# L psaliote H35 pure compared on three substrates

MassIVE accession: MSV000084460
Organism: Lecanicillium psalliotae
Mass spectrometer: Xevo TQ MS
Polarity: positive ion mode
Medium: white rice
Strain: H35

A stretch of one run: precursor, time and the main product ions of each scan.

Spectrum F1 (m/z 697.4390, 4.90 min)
main peaks [>15%]: [369.1949 387.1660]
other peaks [<15%]: [349.1473 350.1479 351.1492 351.1789 367.1765 368.1833 370.1979 385.1639 388.1640 389.1617]

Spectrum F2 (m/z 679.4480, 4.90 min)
main peaks [>15%]: [227.0336 349.1470 351.1862 367.1559 369.1919 370.1974 385.1663]
other peaks [<15%]: [267.0654 331.1454 333.1766 348.1333 350.1549 351.1584 352.1779 353.1855 353.2193 367.1862 368.1633 387.1688 395.2058 523.2864 627.3742]

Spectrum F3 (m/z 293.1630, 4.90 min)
main peaks [>15%]: [119.0895 133.1016 153.1013 211.0651 213.0685 219.0960 237.1066 247.2010 251.0929 252.0853 253.0542 253.1028 254.0882 255.1160 257.1921 275.2024 276.1234 276.2038 277.2085 277.2194 278.2167 293.1669]

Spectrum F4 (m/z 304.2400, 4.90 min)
main peaks [>15%]: [177.0363 221.0730 223.0401 223.0622 225.0435 225.0715 226.0761 259.1670 262.0750 263.0723 264.0765 265.0530 265.1013 266.1046 267.0668 267.1184 289.1790 290.1676 291.1973 304.2409]
other peaks [<15%]: [215.0470 224.9171]

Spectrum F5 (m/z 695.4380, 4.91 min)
main peaks [>15%]: [349.1434 367.1763 369.1947 385.1714 387.1681]
other peaks [<15%]: [197.0481 227.0378 251.0917 267.0675 337.2016 349.1689 350.1520 365.1665 366.1497 367.1378 368.1548 370.1989 384.1664 385.1535 388.1685 389.1651 695.4382]

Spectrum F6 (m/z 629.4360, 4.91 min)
main peaks [>15%]: [337.1958 611.3824 612.4022 613.4050 614.4114]
other peaks [<15%]: [237.1064 314.0730 319.1826 335.1803 336.1826 338.1775 350.1906 429.0790 489.2277 493.2863 501.0965 529.3065 577.3812 593.3754 595.3896 596.4095 629.4394]

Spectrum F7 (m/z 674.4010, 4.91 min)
main peaks [>15%]: [227.0364 326.1244 345.1140 345.1575 346.1432 347.1497 348.1166 348.1363 349.1277 349.1495 364.1555 365.1678 367.1573 369.1920 383.1512 383.1687 385.1637 469.0547 516.2594 656.3749 657.3841 658.3862]

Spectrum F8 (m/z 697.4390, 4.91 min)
main peaks [>15%]: [369.1942 370.1974]
other peaks [<15%]: [351.1806 367.1777 385.1649 387.1688 388.1690 389.1592]

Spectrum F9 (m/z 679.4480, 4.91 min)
main peaks [>15%]: [267.0666 349.1488 350.1534 351.1794 353.2184 367.1631 369.1940 370.1984 385.1683]
other peaks [<15%]: [227.0363 237.1036 332.1476 335.1805 337.1965 346.1321 348.1356 350.1732 352.1831 354.2196 367.1900 386.1725 387.1620]

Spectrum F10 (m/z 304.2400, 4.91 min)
main peaks [>15%]: [133.0105 135.0816 147.1168 209.0351 218.1135 223.0397 223.1017 225.0403 225.0757 243.1714 244.0552 250.9741 254.2081 265.0763 265.1076 266.0618 267.0695 267.1170 285.1838 289.1798 290.2123 291.1960]

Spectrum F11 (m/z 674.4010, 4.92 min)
main peaks [>15%]: [184.0722 236.0574 253.0602 267.0694 345.1446 347.1415 348.1420 349.1460 351.1787 361.1066 361.2074 365.1272 367.1544 369.1930 369.2154 383.1545 385.1633 387.1749 520.2799 558.2870 590.1039 616.2968]

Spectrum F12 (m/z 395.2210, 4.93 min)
main peaks [>15%]: [213.0386 224.1279 263.1081 315.1598 317.2003 335.1848 335.2206 337.1968 349.1230 349.1499 350.1781 353.1322 353.1648 353.1925 353.2216 354.2030 355.1832 357.1584 376.2038 377.2316 378.2174 379.2108]

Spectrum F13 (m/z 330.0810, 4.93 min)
main peaks [>15%]: [128.1416 130.0663 141.0021 146.0619 172.1165 173.0729 203.1439 204.0889 222.1472 222.1602 224.1279 233.1101 249.1134 251.0836 284.1633 289.0973 290.0991 291.1063 293.1242 293.2021 314.1885 315.1887]

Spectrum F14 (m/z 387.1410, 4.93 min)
main peaks [>15%]: [349.1461]
other peaks [<15%]: [241.0503 330.1285 331.1309 346.1222 347.1129 347.1515 348.1382 348.1576 350.1465]

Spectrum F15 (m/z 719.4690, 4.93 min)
main peaks [>15%]: [160.9834 227.0392 317.1941 349.1495 351.1740 357.1568 387.1548 388.1775 389.1620 390.1471 390.1696 391.1541 423.1461 424.1995 431.1268 561.3048 577.2018 674.3144 680.3936 701.3454 702.3299 702.3758]

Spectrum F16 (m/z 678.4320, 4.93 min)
main peaks [>15%]: [267.0677 343.1676 348.1388 349.1471 350.1540 351.1687 367.1703 368.1609 369.1934 385.1638 462.1569 507.2911]
other peaks [<15%]: [227.0350 331.1441 333.1674 335.1882 337.1597 350.1759 351.1452 365.1478 367.2141 369.1495]

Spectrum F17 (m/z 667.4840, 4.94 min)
main peaks [>15%]: [116.9786 123.0914 294.2447 317.1703 335.1821 336.2092 337.1854 349.1414 351.1765 353.1971 367.2029 369.1445 438.2321 490.2911 565.0638 600.3200 625.2147 632.4023 649.3527 650.3334 651.3627 667.4843]

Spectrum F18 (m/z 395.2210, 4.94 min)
main peaks [>15%]: [191.1142 213.0342 224.1259 315.1652 317.2005 335.1770 335.2190 349.1264 353.1422 353.1761 353.1947 355.1877 357.1344 357.2031 378.2188]
other peaks [<15%]: [261.0278 350.1710 352.2133 354.2017 356.1936 379.1879 380.2365]

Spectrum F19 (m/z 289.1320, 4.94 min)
main peaks [>15%]: [95.0481 121.1002 123.1189 145.1029 161.0999 169.9890 175.1093 181.0721 183.1136 209.0236 217.0520 246.1129 247.1296 249.0442 251.0764 253.9566 261.1768 271.1685 273.1787 274.1198 274.2171 275.1895]

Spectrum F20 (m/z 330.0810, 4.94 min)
main peaks [>15%]: [206.1135 233.1116 249.0734 249.1223 251.0851 259.1369 267.1702 284.1669 287.2016 288.0504 290.0919 291.0692 291.1102 292.1142 313.1709 313.2505 315.1948]
other peaks [<15%]: [229.1525 242.1823 288.1947 289.1003 313.1915]

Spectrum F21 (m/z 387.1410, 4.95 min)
main peaks [>15%]: [348.1443 349.1467]
other peaks [<15%]: [319.1365 329.1187 331.1380 345.1460 346.1273 347.1238 347.1469 350.1520]

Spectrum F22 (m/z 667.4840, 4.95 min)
main peaks [>15%]: [261.0462 289.1304 303.1906 315.1684 345.1527 349.1447 353.1938 363.1482 433.1615 579.1364 606.2690 631.3542 632.4256 633.2662 648.4264 649.3101 649.3610 650.3151 650.3657 651.3842 652.3555 652.3973]

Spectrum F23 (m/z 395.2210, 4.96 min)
main peaks [>15%]: [224.1267 353.1904 355.1860 357.2021]
other peaks [<15%]: [191.1166 225.1273 315.1634 317.1987 335.1912 335.2209 337.1836 349.1320 349.1769 351.1771 352.2076 353.1372 353.1619 354.1929 355.2159 356.1928 358.2073 379.2031]

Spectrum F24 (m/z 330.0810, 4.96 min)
main peaks [>15%]: [113.0586 206.1208 209.1280 218.1293 224.1305 231.0971 247.1176 249.0620 249.1153 251.1010 269.1922 284.1663 287.1976 288.0851 289.0451 290.0740 290.0993 291.0760 291.1197 293.0763 313.1806 315.1903]

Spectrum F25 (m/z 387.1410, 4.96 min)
main peaks [>15%]: [348.1427 349.1465]
other peaks [<15%]: [317.0809 330.1304 331.1491 345.1102 345.1411 346.1227 347.1278 347.1501 350.1530 369.1659]

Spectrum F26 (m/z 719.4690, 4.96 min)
main peaks [>15%]: [145.0361 159.1184 198.1825 313.0115 329.0131 331.1435 339.2408 339.9794 348.1359 348.1647 425.1733 534.3284 579.2288 593.1003 677.2286 682.5554 685.3091 701.3269 702.3656 703.3407 713.2220 719.4604]

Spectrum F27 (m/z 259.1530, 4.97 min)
main peaks [>15%]: [93.0681 131.0872 145.1006 172.1212 173.1306 177.0052 177.1292 185.1328 201.0418 212.0306 217.1913 217.9990 218.0256 219.0621 219.0871 219.1028 220.0648 220.1355 232.1747 241.1039 241.1933 243.1008]

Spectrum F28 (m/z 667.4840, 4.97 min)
main peaks [>15%]: [199.1536 280.2698 294.2455 328.1298 335.1854 336.2066 337.1838 348.1405 349.1413 350.1592 351.1833 367.1503 401.1393 423.0795 442.0753 616.4412 638.7363 649.3438 649.3724 649.4055 650.3883 652.3228]

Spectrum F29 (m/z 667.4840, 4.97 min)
main peaks [>15%]: [177.0564 293.2073 317.1630 335.1783 337.2362 342.1315 348.1332 349.1422 359.0883 361.1024 383.1851 445.4781 607.3109 621.3938 625.2153 634.3360 649.3767 650.3527 650.3801 651.3597 652.3552 667.4785]

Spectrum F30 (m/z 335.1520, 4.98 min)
main peaks [>15%]: [295.1123 296.1115 301.1754 317.1690]
other peaks [<15%]: [63.0782 97.9635 224.1276 231.0972 252.0529 253.0497 255.0496 273.1406 277.1013 278.1052 281.1835 284.1634 299.1586 302.1821 316.1897 317.2129 318.1704 319.1818]

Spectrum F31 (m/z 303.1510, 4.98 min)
main peaks [>15%]: [137.0954 239.1793 285.1841 286.1861]
other peaks [<15%]: [105.0690 109.0641 131.0852 145.1050 147.1165 157.1027 169.0988 171.1162 173.0957 175.1109 183.1193 197.1297 225.0729 229.1953 240.1796 243.1737 257.1903 261.0640]

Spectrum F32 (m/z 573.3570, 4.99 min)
main peaks [>15%]: [278.0614 279.0654 348.1391 472.2746 473.2758 512.3517 528.3339 529.3438 530.3450 531.2750 532.2775]
other peaks [<15%]: [184.0189 261.1014 301.1565 349.1695 414.1212 474.2798 486.0934 511.3116 511.3459 532.2104 555.3309]

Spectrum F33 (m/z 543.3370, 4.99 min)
main peaks [>15%]: [319.1509 335.1784 402.2001 459.2659 460.2685 470.2603 503.2408 503.2629 504.2664 507.3050 525.2972 525.3253 526.3159 527.2833 527.3217]
other peaks [<15%]: [207.0319 292.1330 499.3174 506.3069 508.3109 513.2538 525.2585]

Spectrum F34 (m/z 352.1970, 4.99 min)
main peaks [>15%]: [194.1182 310.0983 311.0898 333.1679 333.1970 335.1796 336.1875 336.2096 337.1959]
other peaks [<15%]: [221.0363 225.0469 236.1246 269.0883 296.1530 305.1972 310.1919 311.1566 314.0939 317.1664 319.1831 334.1533 334.2011]

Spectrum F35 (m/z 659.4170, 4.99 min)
main peaks [>15%]: [312.1729 330.1319 333.1859 346.1360 347.1323 348.1166 348.1425 349.1418 349.1720 351.1822 365.1203 365.1415 365.1634 367.1627 446.6961 585.1969 615.2767 617.3187 621.2595 624.3554 625.3638 644.2957]

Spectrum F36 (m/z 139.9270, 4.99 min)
main peaks [>15%]: [60.9865 97.9670 98.9627 102.0122 115.0536 116.0630 120.0251 128.0616 137.0288]
other peaks [<15%]: [75.9470 100.9559 103.0532 120.0157 122.0731 127.0529 138.0523]

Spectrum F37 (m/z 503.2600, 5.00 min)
main peaks [>15%]: [145.0868 146.0618 147.1159 281.2368 333.1610 372.2713 375.1229 445.2353 445.2815 446.2572 461.3100 462.2025 463.2983 464.1792 470.2548 485.2946 485.3300 486.2692 487.2523 487.3019 488.3029 501.2148]

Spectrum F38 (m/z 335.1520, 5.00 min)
main peaks [>15%]: [251.1161 253.0565 277.0923 290.1128 295.0746 295.1133 295.1484 296.1128 297.1230 301.1790 317.1617 317.1996 319.1855 322.2154]
other peaks [<15%]: [195.1198 220.1426 255.0346 293.1072 298.0944 302.1731 318.2238 319.1708]

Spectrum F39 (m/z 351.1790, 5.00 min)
main peaks [>15%]: [194.1169 236.1278 269.0861 289.1884 301.1807 304.1905 308.0853 309.1250 309.1448 309.1678 311.0951 332.1458 332.1781 333.1643 333.1994 334.1925 335.1631 335.1859 336.2161 337.1634 337.1975 351.1765]

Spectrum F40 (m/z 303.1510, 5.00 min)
main peaks [>15%]: [137.0951 257.1897 284.2936 285.1854 286.1866]
other peaks [<15%]: [147.1181 229.1955 267.1740 285.2976]

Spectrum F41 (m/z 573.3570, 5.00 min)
main peaks [>15%]: [277.0724 289.1607 319.1981 339.0908 355.3689 357.2171 366.1677 371.2311 374.1760 406.1606 409.9348 418.2204 472.2408 527.2370 529.3117 533.2256 554.3004 555.3318 555.3966 556.3182 557.2996 558.2958]

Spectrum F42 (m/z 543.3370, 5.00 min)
main peaks [>15%]: [123.1185 272.1659 289.0986 292.1003 319.1097 339.0905 365.1340 441.2317 459.2563 492.6920 493.2049 493.2292 511.2307 511.2506 525.2357 525.3135 528.3408 541.2435 543.3425]
other peaks [<15%]: [386.1588 483.2891 489.3181]

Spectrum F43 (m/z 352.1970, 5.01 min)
main peaks [>15%]: [335.1798 336.2118 337.2134]
other peaks [<15%]: [194.1136 223.0955 224.1240 241.1062 254.8718 283.1503 291.1598 295.0751 314.2216 317.1688 318.2029 333.1627 334.1680 334.2336 336.1743 337.1524 337.1883 338.1238 338.1986]

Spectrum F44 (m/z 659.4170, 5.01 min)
main peaks [>15%]: [284.1660 303.1251 312.1806 333.1596 340.1024 347.1297 349.1491 349.1727 365.1610 366.1429 366.1792 582.3259 596.2914 598.3121 600.3111 602.2965 614.3019 615.3299 616.3156 641.3417 642.2947 644.3191]

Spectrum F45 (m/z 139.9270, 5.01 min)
main peaks [>15%]: [100.9608 102.0143 115.0547]
other peaks [<15%]: [60.9851 94.0668 96.0810 98.9593 98.9709 99.0054 99.9575 101.9571 113.0405 114.0132 116.0616 117.9632 120.0200 121.9754 128.0512 128.0620 129.9531]

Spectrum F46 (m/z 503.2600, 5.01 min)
main peaks [>15%]: [171.0575 206.0462 303.1092 332.2253 333.1591 335.1851 337.1963 354.2707 356.1231 456.2567 457.1996 461.2316 462.2547 465.2232 467.2521 484.3513 486.2302 487.2526 488.2503 488.2778 489.2658 489.2869]

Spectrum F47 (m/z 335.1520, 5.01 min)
main peaks [>15%]: [208.1302 253.0523 279.1305 293.0854 294.0817 294.1037 295.0779 295.1087 296.0995 297.1176 303.1906 316.2252 317.1682 318.2096 318.2311 321.1613]
other peaks [<15%]: [97.1022 296.0726 298.1024 320.1675 320.1882 321.0950]

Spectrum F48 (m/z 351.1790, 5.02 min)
main peaks [>15%]: [241.1015 309.1223 333.1679 335.1826 336.2094]
other peaks [<15%]: [166.8771 194.1126 209.1073 213.1355 223.0931 283.1480 290.1757 297.1590 309.1602 311.1652 313.0771 317.1643 318.1928 332.1782 334.1905 337.1810 337.2169]

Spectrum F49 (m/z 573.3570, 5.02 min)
main peaks [>15%]: [81.0704 121.0660 215.1364 232.1446 237.0459 249.0567 267.1000 284.1650 337.0907 437.4021 468.7024 478.1444 500.2353 503.1372 531.3209 532.2789 535.1896 542.3957 556.3395 557.2252 557.3183 573.3550]

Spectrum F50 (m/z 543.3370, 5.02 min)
main peaks [>15%]: [168.0795 301.1739 501.3224 543.3292]
other peaks [<15%]: [290.0962 295.9651 330.9770 334.2148 337.1545 347.1003 386.1649 402.9341 411.2101 487.1306 488.1945 497.2736 503.2628 504.2599 518.3151 525.2754 525.3083 530.2144]

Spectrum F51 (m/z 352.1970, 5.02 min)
main peaks [>15%]: [241.1018 333.1644 335.1783 336.2109 337.2178]
other peaks [<15%]: [194.1081 223.0917 242.1028 292.0654 295.1546 297.1655 310.1349 313.8949 317.1759 318.1871 318.2083 331.2268 334.1659 335.2001 336.1799 337.1897 338.2201]

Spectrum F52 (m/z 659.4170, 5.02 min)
main peaks [>15%]: [333.1639 334.1583 349.1590 349.1762 351.1754 352.1791 353.1865 365.1620 367.1598 556.2131 641.3677 642.2871 643.3904 657.3183]
other peaks [<15%]: [278.0808 331.1665 347.1270 367.1956 371.1880 487.2528 626.4145 643.3282]

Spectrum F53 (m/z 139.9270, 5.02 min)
main peaks [>15%]: [96.9598 98.9666 102.0114 115.0551 116.0594]
other peaks [<15%]: [60.9861 97.9702 102.0216 103.9593 116.9658 117.0584 120.0213 125.0988 127.0563 128.0653 128.9470]

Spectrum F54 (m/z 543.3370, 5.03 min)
main peaks [>15%]: [123.1136 133.0637 222.9752 257.0457 280.0866 310.0541 314.1924 345.1299 350.9467 428.2644 462.3577 483.2633 484.2741 497.0838 497.2479 498.2384 511.2481 527.2858 528.2643 528.2907 529.2354 543.3355]

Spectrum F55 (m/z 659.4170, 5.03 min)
main peaks [>15%]: [260.0420 345.1750 346.1245 349.1632 350.1909 351.1768 352.1783 469.1836]
other peaks [<15%]: [216.0600 333.1601 351.2075 352.2104 353.1934 366.1781 367.1771 409.1107 529.2314 535.2828 544.2824 624.3436 629.3337 643.3740]

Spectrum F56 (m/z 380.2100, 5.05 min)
main peaks [>15%]: [341.1736 342.1771]

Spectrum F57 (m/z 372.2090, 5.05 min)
main peaks [>15%]: [293.0461 315.1553 317.1649 331.1465 331.1866 332.1491 333.1036 333.1506 333.1666 334.1746 335.1766 335.1934 353.1909 353.2089 355.1689 372.2118]
other peaks [<15%]: [187.0943 335.0783 335.1342 349.1722 355.2176 357.2083]

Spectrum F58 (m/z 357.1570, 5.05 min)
main peaks [>15%]: [245.0678 317.2101 319.0650 319.0997]
other peaks [<15%]: [171.0815 197.1319 224.0286 237.0823 274.0653 278.0645 315.1510 315.1911 316.0933 317.0512 318.2029 318.2181 319.1522 338.1918 338.2182 339.2047 340.2025 341.2130]

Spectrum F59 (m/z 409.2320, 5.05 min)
main peaks [>15%]: [155.0709 193.0471 237.0767 254.1202 281.1038 293.2023 349.1409 351.1444 363.1613 365.1250 367.1290 367.1433 367.1672 367.2053 368.1926 368.2154 369.1384 369.1769 371.1831 378.2233 391.2526 394.2500]

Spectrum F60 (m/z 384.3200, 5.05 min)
main peaks [>15%]: [342.1756 343.1784]
other peaks [<15%]: [123.1204 237.0700 269.0410 284.2527 305.0906 329.1122 341.1577 341.1739 344.0995 344.1799 345.1160 345.1613 345.2032 346.1235 346.1613 347.1316 351.2105 365.1874 366.2195 367.2214]

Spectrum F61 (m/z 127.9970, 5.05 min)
main peaks [>15%]: [116.0645]

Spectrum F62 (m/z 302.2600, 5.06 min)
main peaks [>15%]: [240.2685 241.2725]
other peaks [<15%]: [105.0718 126.0658 134.1062 147.1175 159.1191 183.1168 223.0516 241.1561 242.1995 255.1763 256.1122 256.1786 259.1682 273.1749 274.1815 283.1711 284.1680 285.1826 287.1640 288.1921]

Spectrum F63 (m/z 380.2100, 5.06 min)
main peaks [>15%]: [341.1720 342.1749]
